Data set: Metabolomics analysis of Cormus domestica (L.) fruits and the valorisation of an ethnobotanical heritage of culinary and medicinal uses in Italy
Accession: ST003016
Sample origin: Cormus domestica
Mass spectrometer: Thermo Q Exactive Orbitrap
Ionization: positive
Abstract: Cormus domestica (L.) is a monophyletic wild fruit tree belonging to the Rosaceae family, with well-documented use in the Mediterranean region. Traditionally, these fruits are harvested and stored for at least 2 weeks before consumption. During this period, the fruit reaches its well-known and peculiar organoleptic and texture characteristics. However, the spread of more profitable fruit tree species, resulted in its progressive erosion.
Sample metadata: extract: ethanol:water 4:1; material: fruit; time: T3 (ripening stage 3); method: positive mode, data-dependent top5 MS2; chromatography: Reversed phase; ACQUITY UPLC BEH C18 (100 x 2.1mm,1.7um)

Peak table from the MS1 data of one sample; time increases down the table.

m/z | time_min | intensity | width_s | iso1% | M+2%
290.196 | 4.41 | 4.1e6 | 3 | - | -
262.165 | 4.41 | 2.3e6 | 3 | - | -
245.138 | 4.41 | 1.9e6 | 3 | - | -
231.113 | 4.41 | 9.3e5 | 3 | - | -
287.147 | 4.41 | 6.1e5 | 9 | - | -
172.169 | 4.41 | 5.0e5 | 30 | - | -
134.996 | 4.43 | 4.9e6 | 28 | - | -
195.099 | 4.43 | 1.8e6 | 6 | - | -
127.112 | 4.43 | 1.6e6 | 4 | - | -
129.091 | 4.43 | 1.5e6 | 11 | - | -
145.122 | 4.43 | 1.5e6 | 4 | - | -
183.062 | 4.43 | 1.2e6 | 4 | - | -
245.186 | 4.44 | 1.5e6 | 3 | - | -
229.104 | 4.44 | 8.9e5 | 4 | - | -
241.105 | 4.44 | 5.5e5 | 18 | - | -
165.088 | 4.46 | 2.4e6 | 3 | 10 | -
239.125 | 4.46 | 1.5e6 | 5 | - | -
143.107 | 4.46 | 1.4e6 | 4 | - | -
355.102 | 4.46 | 9.0e5 | 7 | - | -
147.044 | 4.46 | 5.6e5 | 6 | - | -
293.147 | 4.47 | 2.1e6 | 6 | 12 | -
325.173 | 4.47 | 1.1e6 | 5 | - | -
271.165 | 4.47 | 6.0e5 | 6 | - | -
203.128 | 4.47 | 5.8e5 | 6 | - | -
205.083 | 4.48 | 4.3e6 | 3 | - | -
297.131 | 4.48 | 2.4e6 | 6 | 14 | -
225.109 | 4.48 | 2.2e6 | 5 | - | -
165.091 | 4.48 | 2.2e6 | 4 | 11 | -
115.039 | 4.48 | 2.1e6 | 14 | - | -
373.183 | 4.48 | 1.8e6 | 4 | - | -
228.159 | 4.48 | 1.5e6 | 3 | - | -
387.162 | 4.48 | 6.2e5 | 5 | - | -
351.105 | 4.50 | 3.9e6 | 3 | 16 | -
346.150 | 4.50 | 2.1e6 | 4 | - | -
281.100 | 4.51 | 2.7e6 | 4 | - | -
341.157 | 4.51 | 2.1e6 | 7 | 16 | -
155.107 | 4.51 | 1.8e6 | 11 | - | -
281.136 | 4.51 | 1.4e6 | 4 | - | -
293.136 | 4.51 | 1.4e6 | 6 | - | -
128.107 | 4.51 | 5.7e5 | 5 | - | -
264.196 | 4.52 | 4.6e6 | 3 | - | -
143.034 | 4.52 | 1.6e6 | 16 | - | -
207.063 | 4.52 | 6.1e5 | 4 | - | -
150.128 | 4.52 | 5.5e5 | 25 | - | -
389.178 | 4.54 | 3.6e6 | 3 | - | -
291.120 | 4.54 | 2.1e6 | 4 | - | -
183.063 | 4.54 | 2.0e6 | 3 | - | -
367.136 | 4.54 | 8.6e5 | 3 | - | -
123.044 | 4.54 | 8.1e5 | 8 | - | -
193.050 | 4.55 | 2.0e6 | 3 | - | -
233.042 | 4.55 | 1.5e6 | 3 | - | -
228.087 | 4.55 | 8.4e5 | 3 | - | -
299.110 | 4.55 | 7.7e5 | 4 | - | -
294.191 | 4.56 | 2.4e6 | 3 | - | -
287.089 | 4.56 | 1.7e6 | 3 | - | -
521.220 | 4.56 | 1.7e6 | 2 | - | -
197.117 | 4.56 | 1.1e6 | 5 | - | -
189.112 | 4.56 | 9.9e5 | 3 | - | -
197.078 | 4.56 | 8.7e5 | 5 | - | -
153.127 | 4.58 | 5.0e6 | 3 | - | -
362.241 | 4.58 | 3.9e6 | 3 | - | -
261.112 | 4.58 | 3.4e6 | 3 | - | -
306.191 | 4.58 | 3.1e6 | 6 | 16 | -
278.160 | 4.58 | 2.7e6 | 6 | 12 | -
115.075 | 4.58 | 2.6e6 | 7 | - | -
319.115 | 4.58 | 2.1e6 | 4 | - | -
340.259 | 4.58 | 1.7e6 | 3 | - | -
299.089 | 4.58 | 1.3e6 | 6 | - | -
128.143 | 4.58 | 5.4e5 | 6 | - | -
201.112 | 4.59 | 8.6e5 | 6 | - | -
243.122 | 4.59 | 8.5e5 | 9 | - | -
219.102 | 4.59 | 6.2e5 | 4 | - | -
199.094 | 4.59 | 5.5e5 | 8 | - | -
207.099 | 4.60 | 4.9e6 | 16 | 10 | -
146.154 | 4.60 | 3.0e6 | 5 | - | -
385.147 | 4.60 | 1.2e6 | 5 | - | -
257.172 | 4.60 | 8.3e5 | 3 | - | -
188.136 | 4.60 | 8.0e5 | 6 | - | -
230.175 | 4.60 | 7.6e5 | 6 | - | -
202.144 | 4.60 | 7.4e5 | 7 | - | -
258.134 | 4.60 | 5.4e5 | 8 | - | -
134.996 | 4.62 | 5.0e6 | 5 | - | -
279.121 | 4.62 | 2.5e6 | 4 | - | -
185.117 | 4.62 | 1.9e6 | 6 | - | -
285.131 | 4.62 | 1.5e6 | 6 | - | -
169.050 | 4.62 | 9.1e5 | 4 | - | -
257.138 | 4.62 | 6.6e5 | 3 | - | -
371.167 | 4.62 | 6.4e5 | 14 | - | -
215.125 | 4.63 | 5.3e6 | 17 | 9 | -
277.105 | 4.63 | 1.7e6 | 3 | - | -
345.152 | 4.63 | 8.9e5 | 5 | - | -
295.115 | 4.64 | 5.3e6 | 4 | - | -
107.085 | 4.64 | 3.3e6 | 20 | 10 | -
151.112 | 4.64 | 2.9e6 | 20 | 10 | -
375.126 | 4.64 | 2.4e6 | 3 | - | -
159.101 | 4.64 | 2.3e6 | 3 | - | -
407.263 | 4.64 | 2.2e6 | 3 | - | -
290.160 | 4.64 | 1.4e6 | 4 | - | -
177.112 | 4.64 | 1.2e6 | 3 | - | -
318.191 | 4.64 | 1.1e6 | 4 | - | -
370.171 | 4.64 | 9.7e5 | 3 | - | -
247.094 | 4.64 | 5.0e5 | 11 | - | -
169.122 | 4.66 | 4.4e6 | 18 | 12 | -
387.201 | 4.66 | 3.1e6 | 4 | 22 | -
183.065 | 4.66 | 1.9e6 | 4 | - | -
250.201 | 4.66 | 1.8e6 | 3 | - | -
115.039 | 4.66 | 1.8e6 | 5 | - | -
225.148 | 4.66 | 1.3e6 | 4 | - | -
149.096 | 4.66 | 1.3e6 | 5 | - | -
135.117 | 4.66 | 1.2e6 | 7 | - | -
209.153 | 4.66 | 1.1e6 | 11 | - | -
352.233 | 4.66 | 9.5e5 | 3 | - | -
163.112 | 4.66 | 8.7e5 | 4 | - | -
161.132 | 4.66 | 8.0e5 | 3 | - | -
189.127 | 4.66 | 7.1e5 | 3 | - | -
345.131 | 4.66 | 6.9e5 | 3 | - | -
119.085 | 4.66 | 6.5e5 | 6 | - | -
289.096 | 4.66 | 6.5e5 | 3 | - | -
324.202 | 4.66 | 5.7e5 | 5 | - | -
393.209 | 4.67 | 5.4e6 | 3 | - | -
134.996 | 4.67 | 5.1e6 | 4 | - | -
388.254 | 4.67 | 2.9e6 | 3 | - | -
131.070 | 4.67 | 8.5e5 | 19 | - | -
469.168 | 4.67 | 6.6e5 | 7 | - | -
231.123 | 4.67 | 5.1e5 | 4 | - | -
294.191 | 4.69 | 4.6e6 | 4 | 14 | -
245.186 | 4.69 | 4.0e6 | 3 | - | -
306.191 | 4.69 | 3.2e6 | 3 | - | -
255.120 | 4.69 | 2.2e6 | 5 | - | -
278.160 | 4.69 | 2.2e6 | 3 | - | -
407.189 | 4.69 | 2.0e6 | 4 | - | -
287.089 | 4.69 | 1.9e6 | 4 | - | -
121.101 | 4.69 | 1.4e6 | 24 | - | -
421.168 | 4.69 | 1.4e6 | 4 | - | -
181.122 | 4.69 | 1.1e6 | 7 | - | -
402.233 | 4.69 | 1.1e6 | 3 | - | -
141.054 | 4.69 | 1.0e6 | 209 | - | -
416.212 | 4.69 | 9.8e5 | 3 | - | -
266.160 | 4.69 | 5.5e5 | 3 | - | -
199.096 | 4.69 | 5.0e5 | 7 | - | -
377.084 | 4.70 | 6.2e6 | 4 | - | -
251.089 | 4.70 | 4.8e6 | 4 | - | -
378.236 | 4.70 | 2.7e6 | 5 | 18 | -
355.102 | 4.70 | 2.2e6 | 4 | - | -
410.262 | 4.70 | 2.2e6 | 5 | 21 | -
356.254 | 4.70 | 1.8e6 | 5 | - | -
274.165 | 4.70 | 1.5e6 | 4 | - | -
246.133 | 4.70 | 1.0e6 | 4 | - | -
249.110 | 4.71 | 6.0e6 | 5 | 14 | -
153.127 | 4.71 | 3.9e6 | 4 | - | -
162.991 | 4.71 | 1.3e6 | 114 | - | -
272.186 | 4.73 | 1.7e6 | 6 | - | -
244.154 | 4.73 | 1.5e6 | 5 | - | -
143.034 | 4.73 | 1.5e6 | 5 | - | -
471.184 | 4.74 | 4.8e6 | 3 | 21 | -
277.105 | 4.74 | 3.9e6 | 3 | - | -
221.115 | 4.74 | 1.9e6 | 6 | - | -
287.149 | 4.74 | 1.7e6 | 3 | - | -
272.149 | 4.74 | 1.5e6 | 3 | - | -
300.180 | 4.74 | 1.3e6 | 3 | - | -
325.139 | 4.74 | 9.4e5 | 3 | - | -
263.089 | 4.74 | 6.6e5 | 13 | - | -
213.109 | 4.75 | 2.7e6 | 3 | - | -
295.152 | 4.75 | 1.1e6 | 4 | - | -
411.199 | 4.75 | 1.1e6 | 3 | - | -
373.183 | 4.77 | 2.4e6 | 4 | 19 | -
115.039 | 4.77 | 1.9e6 | 4 | - | -
95.085 | 4.77 | 8.0e5 | 14 | - | -
173.154 | 4.78 | 4.5e6 | 3 | - | -
353.157 | 4.78 | 3.2e6 | 4 | 18 | -
191.164 | 4.78 | 2.9e6 | 3 | - | -
155.143 | 4.78 | 1.4e6 | 3 | - | -
137.132 | 4.78 | 9.0e5 | 3 | - | -
235.094 | 4.79 | 2.7e6 | 3 | - | -
229.104 | 4.79 | 1.3e6 | 4 | - | -
195.102 | 4.79 | 8.3e5 | 2 | - | -
265.105 | 4.81 | 3.1e6 | 5 | 11 | -
181.083 | 4.81 | 2.0e6 | 17 | - | -
259.071 | 4.81 | 1.6e6 | 6 | - | -
288.180 | 4.81 | 1.1e6 | 5 | - | -
260.149 | 4.81 | 1.0e6 | 4 | - | -
281.136 | 4.81 | 9.0e5 | 25 | - | -
261.068 | 4.81 | 5.8e5 | 5 | - | -
248.113 | 4.81 | 5.4e5 | 3 | - | -
254.115 | 4.81 | 5.0e5 | 5 | - | -
191.068 | 4.82 | 5.1e6 | 4 | 10 | -
269.136 | 4.82 | 4.7e6 | 4 | 13 | -
306.191 | 4.82 | 2.8e6 | 4 | - | -
278.160 | 4.82 | 2.7e6 | 4 | - | -
141.091 | 4.82 | 2.0e6 | 23 | - | -
299.089 | 4.82 | 1.2e6 | 3 | - | -
232.154 | 4.82 | 1.1e6 | 5 | - | -
277.105 | 4.84 | 3.2e6 | 4 | - | -
109.065 | 4.84 | 2.6e6 | 6 | - | -
293.136 | 4.84 | 1.4e6 | 9 | 16 | -
272.149 | 4.84 | 1.2e6 | 4 | - | -
204.123 | 4.84 | 1.2e6 | 4 | - | -
291.120 | 4.84 | 8.3e5 | 4 | - | -
505.225 | 4.84 | 7.6e5 | 5 | - | -
292.175 | 4.84 | 5.2e5 | 11 | - | -
183.062 | 4.85 | 9.3e5 | 5 | - | -
227.089 | 4.86 | 4.6e6 | 4 | - | -
205.107 | 4.86 | 1.5e6 | 4 | - | -
187.096 | 4.86 | 1.3e6 | 6 | - | -
167.107 | 4.88 | 3.3e6 | 5 | - | -
111.080 | 4.88 | 3.2e6 | 4 | - | -
279.120 | 4.88 | 2.8e6 | 3 | - | -
244.154 | 4.88 | 2.4e6 | 5 | - | -
125.096 | 4.88 | 2.4e6 | 5 | - | -
297.131 | 4.88 | 2.0e6 | 11 | 15 | -
230.175 | 4.88 | 1.8e6 | 3 | - | -
153.127 | 4.88 | 1.7e6 | 4 | - | -
173.081 | 4.88 | 1.0e6 | 4 | - | -
155.070 | 4.88 | 9.7e5 | 10 | - | -
302.196 | 4.88 | 8.7e5 | 3 | - | -
417.209 | 4.88 | 5.3e5 | 7 | - | -
139.075 | 4.89 | 4.7e6 | 5 | 9 | -
274.201 | 4.89 | 4.1e6 | 4 | 15 | -
211.132 | 4.89 | 4.0e6 | 4 | - | -
285.131 | 4.89 | 3.3e6 | 6 | 13 | -
246.170 | 4.89 | 2.7e6 | 3 | - | -
167.070 | 4.89 | 2.3e6 | 4 | - | -
229.143 | 4.89 | 1.3e6 | 4 | - | -
135.117 | 4.89 | 1.2e6 | 4 | - | -
147.117 | 4.89 | 1.2e6 | 3 | - | -
193.122 | 4.89 | 9.0e5 | 4 | - | -
199.097 | 4.89 | 7.5e5 | 5 | - | -
201.112 | 4.89 | 6.8e5 | 5 | - | -
255.084 | 4.89 | 4.9e5 | 3 | - | -
223.094 | 4.90 | 3.4e6 | 4 | 9 | -
305.066 | 4.90 | 2.5e6 | 4 | - | -
239.089 | 4.90 | 2.4e6 | 13 | 12 | -
155.107 | 4.90 | 1.6e6 | 36 | - | -
373.183 | 4.90 | 1.4e6 | 4 | - | -
116.107 | 4.90 | 1.3e6 | 5 | - | -
489.100 | 4.90 | 1.1e6 | 3 | - | -
217.107 | 4.90 | 9.6e5 | 8 | - | -
253.104 | 4.92 | 2.1e6 | 11 | 15 | -
211.094 | 4.92 | 2.0e6 | 4 | - | -
297.167 | 4.92 | 8.2e5 | 6 | - | -
199.130 | 4.92 | 6.1e5 | 3 | - | -
251.089 | 4.93 | 6.4e6 | 4 | - | -
437.236 | 4.93 | 4.9e6 | 3 | - | -
253.141 | 4.93 | 3.7e6 | 4 | 11 | -
432.280 | 4.93 | 3.5e6 | 2 | - | -
246.134 | 4.93 | 2.6e6 | 4 | - | -
229.107 | 4.93 | 2.2e6 | 4 | - | -
292.231 | 4.93 | 2.0e6 | 3 | - | -
303.222 | 4.93 | 8.7e5 | 3 | - | -
209.154 | 4.93 | 7.0e5 | 4 | - | -
273.131 | 4.93 | 5.6e5 | 3 | - | -
263.125 | 4.93 | 5.3e5 | 9 | - | -
451.215 | 4.94 | 1.5e6 | 3 | - | -
465.194 | 4.94 | 1.3e6 | 3 | - | -
446.259 | 4.94 | 1.3e6 | 3 | - | -
460.239 | 4.94 | 1.2e6 | 3 | - | -
114.091 | 4.96 | 5.7e6 | 4 | - | -
311.194 | 4.96 | 2.8e6 | 3 | - | -
173.985 | 4.96 | 2.6e6 | 33 | - | -
260.233 | 4.96 | 1.5e6 | 3 | - | -
257.186 | 4.96 | 1.3e6 | 3 | - | -
253.131 | 4.96 | 1.2e6 | 3 | - | -
411.163 | 4.96 | 9.4e5 | 3 | - | -
279.170 | 4.96 | 7.5e5 | 3 | - | -
169.050 | 4.96 | 6.1e5 | 6 | - | -
257.172 | 4.97 | 1.8e6 | 7 | - | -
353.157 | 4.97 | 1.1e6 | 5 | - | -
235.190 | 4.97 | 6.4e5 | 4 | - | -
251.125 | 4.98 | 5.0e6 | 3 | - | -
211.133 | 4.98 | 2.3e6 | 3 | - | -
287.089 | 4.98 | 1.7e6 | 4 | - | -
274.201 | 4.98 | 1.3e6 | 4 | - | -
266.160 | 4.98 | 1.1e6 | 4 | - | -
179.107 | 4.98 | 9.1e5 | 10 | - | -
170.117 | 5.00 | 6.3e6 | 3 | - | -
294.191 | 5.00 | 4.2e6 | 4 | 16 | -
188.128 | 5.00 | 3.8e6 | 3 | - | -
277.105 | 5.00 | 2.6e6 | 3 | - | -
255.122 | 5.00 | 2.0e6 | 5 | - | -
163.039 | 5.00 | 1.7e6 | 4 | - | -
181.122 | 5.00 | 1.3e6 | 6 | - | -
131.034 | 5.00 | 1.2e6 | 4 | - | -
142.123 | 5.00 | 1.2e6 | 3 | - | -
375.199 | 5.00 | 1.1e6 | 4 | - | -
415.194 | 5.00 | 1.0e6 | 4 | - | -
202.144 | 5.00 | 9.2e5 | 3 | - | -
291.120 | 5.00 | 8.4e5 | 8 | - | -
300.180 | 5.00 | 7.6e5 | 3 | - | -
231.123 | 5.00 | 5.2e5 | 3 | - | -
274.165 | 5.01 | 3.7e6 | 9 | 15 | -
400.218 | 5.01 | 3.2e6 | 4 | - | -
302.196 | 5.01 | 2.8e6 | 5 | 19 | -
209.078 | 5.01 | 2.3e6 | 3 | - | -
115.039 | 5.01 | 2.1e6 | 15 | - | -
127.075 | 5.01 | 2.0e6 | 6 | - | -
597.143 | 5.01 | 1.6e6 | 3 | - | -
162.992 | 5.01 | 1.4e6 | 19 | - | -
187.096 | 5.01 | 1.4e6 | 4 | - | -
221.114 | 5.01 | 1.2e6 | 3 | - | -
195.065 | 5.01 | 1.1e6 | 6 | - | -
467.143 | 5.01 | 7.9e5 | 3 | - | -
291.098 | 5.02 | 4.7e6 | 3 | 15 | -
313.079 | 5.02 | 1.9e6 | 3 | - | -
257.138 | 5.02 | 1.4e6 | 5 | - | -
111.117 | 5.04 | 2.2e6 | 3 | - | -
143.034 | 5.04 | 1.4e6 | 18 | - | -
273.076 | 5.04 | 1.3e6 | 3 | - | -
207.138 | 5.04 | 1.3e6 | 6 | - | -
457.110 | 5.04 | 1.3e6 | 6 | - | -
247.130 | 5.04 | 5.7e5 | 5 | - | -
366.212 | 5.05 | 3.6e6 | 2 | - | -
133.101 | 5.05 | 1.4e6 | 4 | - | -
387.141 | 5.05 | 1.1e6 | 3 | - | -
285.131 | 5.06 | 6.4e6 | 3 | 11 | -
251.125 | 5.06 | 6.2e6 | 4 | - | -
563.210 | 5.06 | 5.2e6 | 5 | 27 | -
115.039 | 5.06 | 1.8e6 | 3 | - | -
274.201 | 5.06 | 1.5e6 | 3 | - | -
331.154 | 5.06 | 1.2e6 | 4 | - | -
267.168 | 5.06 | 1.0e6 | 5 | - | -
307.115 | 5.06 | 9.7e5 | 6 | - | -
308.207 | 5.06 | 7.8e5 | 5 | - | -
558.254 | 5.06 | 7.2e5 | 4 | - | -
243.072 | 5.06 | 7.2e5 | 10 | - | -
249.045 | 5.06 | 5.7e5 | 200 | - | -
196.003 | 5.08 | 3.1e6 | 200 | - | -
325.162 | 5.08 | 9.9e5 | 14 | - | -
127.112 | 5.08 | 9.7e5 | 6 | - | -
299.147 | 5.08 | 6.9e5 | 6 | - | -
145.122 | 5.08 | 5.4e5 | 4 | - | -
198.128 | 5.08 | 5.2e5 | 9 | - | -
438.085 | 5.09 | 1.5e6 | 3 | - | -
435.128 | 5.09 | 1.2e6 | 6 | - | -
303.039 | 5.09 | 8.6e5 | 10 | - | -
287.147 | 5.09 | 5.7e5 | 5 | - | -
434.202 | 5.11 | 6.1e6 | 3 | 20 | -
264.144 | 5.11 | 4.2e6 | 11 | - | -
237.110 | 5.11 | 2.4e6 | 5 | - | -
257.042 | 5.11 | 1.7e6 | 10 | - | -
299.183 | 5.11 | 1.3e6 | 3 | - | -
455.131 | 5.11 | 1.2e6 | 3 | - | -
260.186 | 5.11 | 8.9e5 | 4 | - | -
153.054 | 5.11 | 7.5e5 | 5 | - | -
211.097 | 5.11 | 6.2e5 | 3 | - | -
265.105 | 5.12 | 2.6e6 | 12 | 15 | -
143.034 | 5.12 | 1.4e6 | 5 | - | -
137.132 | 5.12 | 1.4e6 | 4 | - | -
219.100 | 5.12 | 1.2e6 | 6 | - | -
357.152 | 5.12 | 1.1e6 | 10 | - | -
103.075 | 5.12 | 1.1e6 | 98 | - | -
331.173 | 5.12 | 1.0e6 | 5 | - | -
313.126 | 5.12 | 5.4e5 | 4 | - | -
173.154 | 5.13 | 6.4e6 | 4 | - | -
278.211 | 5.13 | 4.3e6 | 3 | - | -
341.157 | 5.13 | 4.3e6 | 6 | 15 | -
279.120 | 5.13 | 2.8e6 | 4 | - | -
155.143 | 5.13 | 2.3e6 | 6 | - | -
355.173 | 5.13 | 1.4e6 | 6 | 16 | -
274.165 | 5.13 | 1.3e6 | 3 | - | -
295.115 | 5.13 | 1.2e6 | 8 | - | -
191.164 | 5.13 | 1.1e6 | 3 | - | -
336.202 | 5.13 | 1.0e6 | 3 | - | -
146.060 | 5.13 | 9.5e5 | 4 | - | -
306.227 | 5.13 | 6.5e5 | 7 | - | -
357.131 | 5.13 | 6.3e5 | 3 | - | -
283.152 | 5.15 | 4.1e6 | 4 | 15 | -
405.173 | 5.15 | 1.9e6 | 3 | - | -
379.100 | 5.15 | 9.9e5 | 3 | - | -
481.262 | 5.16 | 3.8e6 | 2 | - | -
218.139 | 5.16 | 2.6e6 | 4 | - | -
476.306 | 5.16 | 2.6e6 | 3 | - | -
197.117 | 5.16 | 2.4e6 | 5 | - | -
239.089 | 5.16 | 1.8e6 | 4 | - | -
137.096 | 5.16 | 1.7e6 | 6 | - | -
253.141 | 5.16 | 1.5e6 | 6 | - | -
215.128 | 5.16 | 1.4e6 | 4 | - | -
246.170 | 5.16 | 1.3e6 | 5 | - | -
201.112 | 5.16 | 1.3e6 | 5 | - | -
387.199 | 5.16 | 8.6e5 | 11 | - | -
294.191 | 5.17 | 4.9e6 | 4 | 14 | -
266.160 | 5.17 | 1.7e6 | 3 | - | -
509.220 | 5.17 | 1.6e6 | 2 | - | -
287.089 | 5.17 | 1.1e6 | 4 | - | -
245.138 | 5.17 | 5.9e5 | 3 | - | -
248.149 | 5.17 | 5.0e5 | 4 | - | -
173.985 | 5.19 | 2.9e6 | 15 | - | -
345.152 | 5.19 | 1.9e6 | 5 | - | -
457.110 | 5.19 | 1.6e6 | 6 | - | -
273.076 | 5.19 | 1.5e6 | 3 | - | -
304.175 | 5.19 | 5.7e5 | 6 | - | -
351.141 | 5.19 | 4.9e5 | 38 | - | -
309.131 | 5.20 | 2.3e6 | 6 | 14 | -
517.225 | 5.20 | 2.3e6 | 3 | - | -
297.131 | 5.20 | 1.7e6 | 5 | - | -
153.127 | 5.20 | 1.2e6 | 4 | - | -
419.225 | 5.20 | 1.1e6 | 3 | - | -
512.270 | 5.20 | 8.0e5 | 3 | - | -
332.207 | 5.20 | 6.9e5 | 6 | - | -
369.188 | 5.20 | 5.0e5 | 7 | - | -
227.128 | 5.21 | 3.5e6 | 5 | 10 | -
